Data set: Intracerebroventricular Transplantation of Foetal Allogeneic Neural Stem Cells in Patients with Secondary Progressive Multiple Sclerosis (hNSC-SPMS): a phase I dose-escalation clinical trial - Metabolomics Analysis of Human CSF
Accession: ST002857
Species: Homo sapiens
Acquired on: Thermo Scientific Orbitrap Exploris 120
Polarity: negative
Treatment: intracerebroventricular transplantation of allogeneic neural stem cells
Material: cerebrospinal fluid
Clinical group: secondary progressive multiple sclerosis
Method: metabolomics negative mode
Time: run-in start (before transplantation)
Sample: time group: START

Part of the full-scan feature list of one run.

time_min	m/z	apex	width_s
3.44	789.144	1.0e5	3
3.45	803.106	1.3e6	3
3.45	737.123	2.6e5	2
3.45	500.090	1.8e5	2
3.45	836.132	1.6e5	1
3.45	647.110	1.0e5	3
3.45	871.109	1.8e5	4
3.45	140.986	1.0e5	6
3.46	519.104	7.8e5	2
3.46	579.125	3.7e5	2
3.46	565.109	3.7e5	2
3.46	857.093	3.3e5	2
3.46	555.080	2.3e5	2
3.46	447.064	1.8e5	2
3.46	822.117	1.5e5	2
3.46	732.068	8.8e4	3
3.46	99.926	6.0e5	5
3.46	475.132	1.1e5	2
3.46	118.016	1.1e5	18
3.46	403.092	1.1e5	2
3.46	955.122	9.5e4	3
3.46	126.936	8.0e4	11
3.46	101.934	7.6e4	5
3.46	523.134	7.2e4	4
3.46	353.200	7.2e4	13
3.46	116.904	6.7e4	7
3.46	631.078	6.3e4	2
3.47	795.147	1.1e6	2
3.47	822.166	2.8e5	1
3.47	805.176	2.0e5	2
3.47	877.106	1.9e5	2
3.47	241.039	8.5e4	2
3.47	746.168	7.9e4	3
3.47	953.123	7.8e4	10
3.48	377.299	1.1e5	11
3.49	497.093	1.1e6	18
3.49	499.090	5.7e5	14
3.49	365.246	2.9e5	12
3.49	403.325	1.2e5	4
3.49	486.705	1.1e5	4
3.49	295.264	9.8e4	2
3.49	94.981	9.8e4	12
3.49	146.035	8.8e4	11
3.49	168.989	7.1e4	13
3.49	535.413	6.8e4	2
3.49	371.066	2.1e5	4
3.49	781.094	1.3e5	1
3.49	783.092	9.0e4	4
3.49	309.174	7.9e4	11
3.49	298.156	7.7e4	9
3.49	723.516	7.1e4	2
3.50	655.069	6.8e4	5
3.50	745.117	9.1e4	5
3.50	750.544	8.5e4	4
3.50	255.088	7.1e4	2
3.50	927.525	6.7e4	2
3.50	933.129	6.7e5	7
3.50	956.151	3.7e5	6
3.50	299.026	2.6e5	4
3.50	782.094	6.8e4	5
3.50	505.052	6.6e4	6
3.51	936.127	7.7e4	4
3.51	99.926	6.6e5	2
3.51	116.944	7.4e4	3
3.52	705.097	1.1e5	4
3.52	374.045	8.5e4	3
3.52	755.239	8.5e4	4
3.52	757.238	7.0e4	4
3.52	650.126	6.8e4	6
3.52	786.529	6.8e4	7
3.52	161.914	1.8e5	10
3.52	447.064	1.6e5	4
3.52	218.858	8.6e4	11
3.52	149.061	7.0e4	12
3.53	804.575	1.1e5	9
3.53	225.008	9.7e4	2
3.53	284.268	7.0e4	8
3.53	761.150	3.6e5	2
3.53	498.093	3.5e5	18
3.53	373.045	3.3e5	2
3.53	880.086	2.5e5	2
3.53	879.085	2.3e5	2
3.53	672.149	1.1e5	2
3.53	375.042	6.6e4	3
3.54	824.146	2.1e5	2
3.54	180.034	1.6e5	13
3.54	100.926	1.1e5	8
3.54	279.164	8.7e4	10
3.54	116.964	7.6e4	10
3.54	89.024	5.4e5	7
3.54	417.341	1.9e5	13
3.54	876.506	1.2e5	8
3.54	66.010	9.9e4	6
3.54	857.113	7.6e4	2
3.54	255.088	6.4e4	2
3.55	283.031	2.4e5	2
3.55	789.145	2.0e5	3
3.55	501.087	1.2e5	5
3.55	392.309	1.0e5	7
3.55	341.174	1.3e6	9
3.55	803.160	4.4e5	3
3.55	795.147	4.1e5	3
3.55	701.513	1.8e5	9
3.55	163.040	1.2e5	4
3.55	291.200	9.8e4	10
3.55	855.113	9.3e4	3
3.55	677.549	9.2e4	5
3.55	307.195	8.5e4	8
3.55	569.329	8.4e4	8
3.55	112.988	8.1e4	2
3.55	237.099	8.0e4	2
3.55	822.166	7.4e4	3
3.55	749.532	6.8e4	7
3.55	215.033	6.7e4	15
3.55	116.906	6.4e4	5
3.55	343.171	4.6e5	8
3.55	579.070	1.2e5	3
3.55	587.339	1.0e5	8
3.55	160.911	7.5e4	8
3.56	275.054	3.5e5	15
3.56	135.895	2.6e5	9
3.56	798.145	1.7e5	3
3.56	207.106	1.5e5	11
3.56	670.121	1.4e5	3
3.56	160.868	1.3e5	3
3.56	306.201	1.0e5	11
3.56	158.871	1.9e5	7
3.56	423.074	1.5e5	9
3.56	536.381	1.3e5	5
3.56	759.170	1.3e5	2
3.56	159.066	6.7e4	8
3.57	121.030	8.0e4	3
3.57	807.184	7.9e4	4
3.57	162.866	7.0e4	8
3.57	110.976	6.7e4	6
3.57	857.092	3.9e5	2
3.57	669.121	3.0e5	9
3.57	366.222	1.4e5	9
3.57	342.173	9.3e4	4
3.58	821.116	1.5e5	2
3.58	806.105	6.5e4	2
3.58	116.951	6.3e4	7
3.58	118.933	1.2e6	22
3.58	136.892	8.2e5	15
3.58	735.144	3.8e5	2
3.58	371.066	2.7e5	2
3.58	393.296	1.1e5	4
3.58	739.140	1.1e5	1
3.58	485.271	9.5e4	9
3.58	80.975	8.9e4	15
3.59	99.926	6.9e5	4
3.59	134.865	6.7e5	16
3.59	156.945	6.7e5	14
3.59	126.905	6.2e5	6
3.59	146.912	1.6e5	7
3.59	342.178	1.3e5	7
3.59	222.125	9.3e4	4
3.59	425.071	8.6e4	6
3.59	240.077	8.1e4	9
3.59	115.004	7.0e4	11
3.59	179.035	6.9e4	11
3.59	368.266	2.7e5	10
3.59	129.056	1.3e5	5
3.59	873.107	1.1e5	4
3.59	160.869	7.0e4	3
3.59	75.009	6.4e4	5
3.59	473.385	1.8e5	7
3.59	227.202	7.9e4	10
3.59	306.197	7.2e4	3
3.60	112.986	1.3e6	8
3.60	116.952	9.0e4	4
3.60	223.798	8.6e4	2
3.60	116.964	7.6e4	3
3.60	809.182	7.4e4	5
3.60	132.868	1.3e6	18
3.60	84.951	1.1e5	11
3.60	202.970	6.6e4	10
3.61	91.022	3.7e5	2
3.61	116.913	6.4e4	1
3.61	748.149	8.4e5	2
3.61	803.087	7.8e5	2
3.61	804.088	6.8e5	1
3.61	136.863	4.4e5	11
3.61	667.141	4.4e5	2
3.61	116.944	1.2e5	4
3.61	877.510	7.9e4	2
3.61	903.525	7.3e4	5
3.61	926.522	7.0e4	10
3.61	689.148	6.7e4	2
3.62	685.152	7.6e5	2
3.62	125.900	6.7e5	16
3.62	784.111	6.0e5	3
3.62	686.152	5.7e5	2
3.62	134.866	5.0e5	11
3.62	807.135	3.6e5	4
3.62	861.074	3.2e5	4
3.62	295.264	1.4e5	3
3.62	138.860	1.1e5	5
3.62	670.139	8.8e4	1
3.62	195.906	7.2e4	2
